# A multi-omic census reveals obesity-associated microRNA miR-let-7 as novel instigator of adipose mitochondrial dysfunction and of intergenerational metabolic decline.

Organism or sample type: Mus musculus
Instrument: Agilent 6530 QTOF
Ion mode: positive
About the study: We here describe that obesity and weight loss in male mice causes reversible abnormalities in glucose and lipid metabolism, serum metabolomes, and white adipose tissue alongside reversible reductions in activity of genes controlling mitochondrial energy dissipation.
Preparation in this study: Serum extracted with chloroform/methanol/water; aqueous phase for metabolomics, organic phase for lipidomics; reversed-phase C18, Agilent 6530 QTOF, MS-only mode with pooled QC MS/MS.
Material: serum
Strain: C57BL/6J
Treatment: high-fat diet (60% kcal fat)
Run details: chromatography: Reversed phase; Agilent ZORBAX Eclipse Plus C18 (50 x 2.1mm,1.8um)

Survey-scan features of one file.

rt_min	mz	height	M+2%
4.24	514.232	1.3e3	-
4.24	240.142	1.1e3	-
4.24	834.243	1.1e3	-
4.24	421.174	8.8e2	-
4.25	114.066	2.1e3	-
4.25	555.569	1.9e3	-
4.25	851.356	7.3e2	-
4.25	599.322	2.2e3	-
4.25	424.415	2.0e3	-
4.25	718.324	1.6e3	-
4.25	192.102	1.4e3	-
4.25	509.213	1.1e3	-
4.25	238.642	8.4e2	-
4.25	549.173	7.9e2	-
4.25	548.914	7.3e2	-
4.26	830.245	3.8e3	-
4.26	656.322	2.7e3	-
4.26	997.199	2.6e3	-
4.26	621.231	1.8e3	-
4.26	599.521	1.2e3	-
4.26	840.223	1.0e3	-
4.26	245.186	1.0e3	-
4.26	486.587	9.8e2	-
4.26	740.363	1.3e3	-
4.26	401.242	9.9e2	-
4.26	486.912	9.2e2	-
4.26	563.228	8.3e2	-
4.26	283.176	7.7e2	-
4.26	849.211	7.5e2	-
4.26	599.937	7.1e2	-
4.26	72.081	6.9e2	-
4.26	849.723	6.9e2	-
4.27	76.040	1.5e3	-
4.27	837.732	1.4e3	-
4.27	377.144	1.3e3	-
4.27	456.242	8.0e2	-
4.28	550.326	2.3e3	-
4.28	736.274	1.3e3	-
4.28	332.220	1.3e3	-
4.28	473.269	1.1e3	-
4.28	347.132	3.6e3	-
4.28	685.853	3.1e3	-
4.28	597.786	2.3e3	-
4.28	620.748	1.9e3	-
4.28	262.164	1.6e3	-
4.28	781.334	1.4e3	-
4.28	922.360	9.8e2	-
4.28	561.306	6.8e2	-
4.29	312.166	1.8e3	-
4.29	284.148	1.5e3	-
4.29	619.233	2.2e3	-
4.29	597.252	1.5e3	-
4.29	860.425	1.1e3	-
4.29	621.750	6.9e2	-
4.30	144.080	3.4e3	-
4.30	800.083	2.1e3	-
4.30	116.067	7.3e2	-
4.30	377.155	2.7e3	-
4.31	652.794	1.9e3	-
4.31	671.260	1.0e3	-
4.31	336.137	8.1e2	-
4.31	810.732	7.7e2	-
4.31	325.145	3.5e3	-
4.31	154.965	1.4e3	-
4.31	273.084	1.2e3	-
4.31	818.421	8.5e2	-
4.31	147.076	6.8e2	-
4.32	257.099	1.1e3	-
4.32	172.958	1.1e3	-
4.32	1003.023	1.6e3	-
4.32	101.077	1.5e3	-
4.32	247.173	1.4e3	-
4.32	548.287	1.1e3	-
4.32	195.994	8.4e2	-
4.33	219.043	3.2e3	-
4.33	114.078	2.4e3	-
4.33	669.192	1.5e3	-
4.33	1002.775	1.2e3	-
4.33	802.224	1.0e3	-
4.33	803.219	8.8e2	-
4.33	201.109	8.3e2	-
4.34	669.025	2.6e3	-
4.34	803.027	1.2e3	-
4.34	1003.524	9.6e2	-
4.34	888.221	9.2e2	-
4.34	90.508	8.8e2	-
4.34	179.129	8.1e2	-
4.34	140.962	7.5e2	-
4.34	711.184	7.1e2	-
4.34	158.962	2.0e3	-
4.34	710.582	1.7e3	-
4.34	887.976	1.3e3	-
4.34	802.427	1.3e3	-
4.34	136.052	1.2e3	-
4.34	803.037	1.1e3	-
4.34	710.985	1.1e3	-
4.34	194.136	8.9e2	-
4.34	517.293	7.6e2	-
4.35	668.849	1.8e3	-
4.35	179.990	1.4e3	-
